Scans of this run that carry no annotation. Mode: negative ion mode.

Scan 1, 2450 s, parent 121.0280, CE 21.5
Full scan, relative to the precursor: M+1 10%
x:121.0280 ab:100.0;
x:71.2045 ab:15.5;
x:71.2005 ab:19.2;
x:66.6144 ab:5.1;
x:54.5336 ab:5.5

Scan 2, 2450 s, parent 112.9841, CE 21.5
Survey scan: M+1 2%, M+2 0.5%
x:112.9841 ab:11.1;
x:68.9942 ab:100.0

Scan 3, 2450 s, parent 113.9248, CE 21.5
x:113.9248 ab:100.0;
x:97.9297 ab:10.3;
x:69.9975 ab:15.9;
x:68.9942 ab:15.2;
x:52.9899 ab:1.6

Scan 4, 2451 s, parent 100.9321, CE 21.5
x:100.9321 ab:100.0;
x:83.9294 ab:0.6

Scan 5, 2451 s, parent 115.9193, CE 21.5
x:115.9193 ab:100.0;
x:99.9242 ab:10.3;
x:70.3417 ab:1.7;
x:70.3373 ab:2.1

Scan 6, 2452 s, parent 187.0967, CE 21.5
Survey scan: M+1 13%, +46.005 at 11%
x:187.0965 ab:100.0;
x:177.9800 ab:4.4;
x:175.1862 ab:4.3;
x:167.9301 ab:4.5;
x:158.8917 ab:7.7;
x:147.9350 ab:4.5;
x:143.8970 ab:4.8;
x:125.0959 ab:46.2;
x:113.9248 ab:21.0;
x:99.9241 ab:6.8;
x:98.9375 ab:9.2;
x:97.9296 ab:6.4

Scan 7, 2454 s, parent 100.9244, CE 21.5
x:100.9245 ab:100.0;
x:71.0921 ab:6.1;
x:71.0880 ab:2.3

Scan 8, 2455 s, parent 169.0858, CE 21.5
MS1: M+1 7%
x:169.0857 ab:30.1;
x:125.0958 ab:78.0;
x:112.8054 ab:6.4;
x:90.3937 ab:6.2;
x:81.0328 ab:5.7;
x:69.5873 ab:100.0;
x:64.2622 ab:6.2;
x:55.4840 ab:5.7;
x:50.6120 ab:5.5

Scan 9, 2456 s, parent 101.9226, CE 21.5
x:101.9227 ab:34.0;
x:99.9243 ab:100.0

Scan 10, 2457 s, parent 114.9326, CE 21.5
x:114.9326 ab:100.0;
x:99.9242 ab:75.9;
x:97.9298 ab:9.1;
x:73.8767 ab:2.2;
x:68.9942 ab:5.1

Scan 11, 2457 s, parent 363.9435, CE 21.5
x:341.0155 ab:35.2;
x:156.8906 ab:36.8;
x:144.9221 ab:100.0;
x:115.9197 ab:76.6;
x:100.9319 ab:49.2;
x:80.9899 ab:34.4

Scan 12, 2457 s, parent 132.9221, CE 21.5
x:132.9221 ab:21.2;
x:116.9194 ab:3.2;
x:115.9193 ab:100.0;
x:100.9320 ab:6.9;
x:70.0230 ab:6.9

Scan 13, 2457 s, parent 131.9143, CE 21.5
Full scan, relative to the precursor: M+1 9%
x:115.9193 ab:100.0;
x:100.9323 ab:7.7;
x:99.9243 ab:13.5;
x:71.2046 ab:4.1;
x:71.2007 ab:3.9

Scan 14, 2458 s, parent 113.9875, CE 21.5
x:113.9877 ab:22.5;
x:111.8613 ab:10.8;
x:97.9297 ab:89.3;
x:69.9975 ab:100.0;
x:68.9942 ab:96.8;
x:51.0018 ab:10.0

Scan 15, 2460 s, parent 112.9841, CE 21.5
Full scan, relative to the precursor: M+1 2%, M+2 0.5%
x:112.9841 ab:10.1;
x:68.9942 ab:100.0

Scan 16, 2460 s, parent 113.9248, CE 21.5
x:113.9248 ab:100.0;
x:97.9299 ab:11.2;
x:70.9156 ab:6.1;
x:70.9114 ab:4.4;
x:69.9976 ab:13.8;
x:68.9942 ab:15.2;
x:59.0730 ab:1.8

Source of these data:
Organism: Solanum lycopersicum
Mass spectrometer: Thermo Q Exactive Plus Orbitrap
Study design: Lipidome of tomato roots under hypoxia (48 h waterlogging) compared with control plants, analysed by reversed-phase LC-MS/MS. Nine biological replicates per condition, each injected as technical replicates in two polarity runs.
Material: roots
Strain: Moneymaker
Treatment: hypoxia (48 h waterlogging)
Extract: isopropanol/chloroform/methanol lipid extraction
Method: C30 reversed phase, negative mode
Dataset: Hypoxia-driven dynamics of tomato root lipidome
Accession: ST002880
